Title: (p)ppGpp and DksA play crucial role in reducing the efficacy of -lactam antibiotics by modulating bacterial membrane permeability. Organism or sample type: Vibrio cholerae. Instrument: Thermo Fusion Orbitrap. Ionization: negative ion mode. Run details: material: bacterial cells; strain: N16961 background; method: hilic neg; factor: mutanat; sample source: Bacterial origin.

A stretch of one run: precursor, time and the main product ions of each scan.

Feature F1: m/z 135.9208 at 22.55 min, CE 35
strong (>30%): 61.9881
medium (5-30%): 61.9895 51.2125 71.6923 54.5636 62.4426 90.7779

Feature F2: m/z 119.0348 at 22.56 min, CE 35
strong (>30%): 59.0135

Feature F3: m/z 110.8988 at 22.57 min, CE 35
strong (>30%): 70.1755 53.7165 65.7961 102.4424

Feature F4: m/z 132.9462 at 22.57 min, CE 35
strong (>30%): 59.0133
medium (5-30%): 93.2362 78.8045 63.5361 66.1240 63.2860 96.5558 72.3070 59.3674 66.9646 84.2960

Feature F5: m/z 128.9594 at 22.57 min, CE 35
strong (>30%): 105.9590 57.0341 103.1353 96.9263 75.0791 101.0303

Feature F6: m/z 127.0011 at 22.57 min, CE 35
strong (>30%): 59.0135
medium (5-30%): 110.0278 66.9882

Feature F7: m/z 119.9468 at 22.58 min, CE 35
strong (>30%): 59.0135
medium (5-30%): 60.0169

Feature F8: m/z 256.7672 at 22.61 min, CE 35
strong (>30%): 108.9015 59.0133
medium (5-30%): 63.0942 118.0048 105.0290 62.9108

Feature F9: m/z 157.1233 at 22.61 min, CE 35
strong (>30%): 59.0135

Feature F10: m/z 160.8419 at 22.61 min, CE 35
strong (>30%): 160.8421 59.0135 110.1138 100.8926 120.0743 79.0216

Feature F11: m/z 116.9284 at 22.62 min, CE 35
strong (>30%): 99.9253 116.9281 59.0134 83.0040 98.9115
medium (5-30%): 72.9756

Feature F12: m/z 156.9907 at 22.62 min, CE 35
strong (>30%): 59.0135

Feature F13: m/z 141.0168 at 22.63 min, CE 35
strong (>30%): 59.0135

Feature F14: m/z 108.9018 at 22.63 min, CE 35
strong (>30%): 60.5132 53.3484 50.3808 91.8626 72.3674

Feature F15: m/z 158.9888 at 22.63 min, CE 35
strong (>30%): 59.0135

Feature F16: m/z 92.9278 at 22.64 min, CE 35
strong (>30%): 65.0140 65.9980 59.0135 90.6562 60.6227 82.4727 87.2921 57.3680 65.1727 57.7688 58.0958

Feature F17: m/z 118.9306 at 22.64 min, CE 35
strong (>30%): 59.0135

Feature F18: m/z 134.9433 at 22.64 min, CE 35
strong (>30%): 59.0134 107.0499 69.0001 90.0526

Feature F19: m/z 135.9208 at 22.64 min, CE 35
strong (>30%): 61.9880
medium (5-30%): 128.9778 62.4880 60.7368 60.5299 80.6167 69.3114 88.2844 93.9575

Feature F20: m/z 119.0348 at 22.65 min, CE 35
strong (>30%): 59.0135

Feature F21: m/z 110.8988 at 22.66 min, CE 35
strong (>30%): 57.6275 88.8462 76.3913 94.3356 84.8575 56.1156 105.9384 68.6296 78.7369

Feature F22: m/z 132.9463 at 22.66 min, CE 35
strong (>30%): 59.0134 105.6899 76.7316 104.9613 74.9572 62.6079 64.7523
medium (5-30%): 53.2532 56.7579

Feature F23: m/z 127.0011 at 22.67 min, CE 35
strong (>30%): 59.0135
medium (5-30%): 55.5773 81.5072 100.2804 53.3146 79.6972 84.5666 57.9033 97.7986

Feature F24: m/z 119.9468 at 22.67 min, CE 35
strong (>30%): 59.0135
medium (5-30%): 60.0168

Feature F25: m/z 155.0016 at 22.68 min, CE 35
strong (>30%): 59.0135

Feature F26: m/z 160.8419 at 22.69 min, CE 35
strong (>30%): 160.8413 59.0133 144.2764 84.1352 89.7921 76.5523 108.5359 106.4232 60.8881 85.1911 57.5242 77.5128 118.6501

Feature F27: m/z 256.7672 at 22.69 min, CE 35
strong (>30%): 108.9016 59.0134
medium (5-30%): 121.8304

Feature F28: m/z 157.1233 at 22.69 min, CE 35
strong (>30%): 59.0135

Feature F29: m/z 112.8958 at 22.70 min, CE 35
strong (>30%): 60.4343 105.2007 93.4943 96.9078

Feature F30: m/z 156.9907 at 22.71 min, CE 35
strong (>30%): 59.0135
